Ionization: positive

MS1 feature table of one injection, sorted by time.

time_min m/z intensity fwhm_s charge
1.88 309.081 4.3e1 4 -
1.88 381.075 3.6e1 4 -
1.89 165.055 1.2e2 4 -
1.89 538.117 9.1e1 6 1
1.89 136.076 6.8e1 4 -
1.89 275.075 5.7e1 4 -
1.89 269.561 3.5e1 4 -
1.89 313.031 6.4e1 2 -
1.90 113.024 7.5e1 4 -
1.90 166.074 6.6e1 5 -
1.90 328.122 4.7e1 5 -
1.95 286.084 5.6e1 4 -
1.97 133.108 3.5e1 2 -
1.98 268.103 5.3e1 3 -
1.99 484.104 3.6e1 5 -
2.00 138.092 6.5e1 4 -
2.01 412.149 1.2e2 3 -
2.01 305.082 5.3e1 4 -
2.04 148.054 1.4e2 4 -
2.04 149.044 8.0e1 3 -
2.04 180.071 5.8e1 5 -
2.05 286.087 7.4e1 3 -
2.08 102.128 5.2e1 4 1
2.08 613.165 3.6e1 2 -
2.17 342.137 1.3e2 2 -
2.18 286.088 1.4e2 3 -
2.19 294.114 9.3e1 3 -
2.21 203.083 3.7e1 3 -
2.22 178.048 6.8e1 4 -
2.23 307.081 6.6e1 6 -
2.26 130.008 3.7e1 24 -
2.27 254.157 4.4e1 3 -
2.29 418.123 4.9e1 3 -
2.32 390.137 6.2e1 3 -
2.32 186.957 5.7e1 47 -
2.33 286.137 4.0e1 4 -
2.38 385.097 4.8e1 2 -
2.39 208.061 5.4e1 2 -
2.41 467.169 5.6e1 6 -
2.41 448.165 5.2e1 3 -
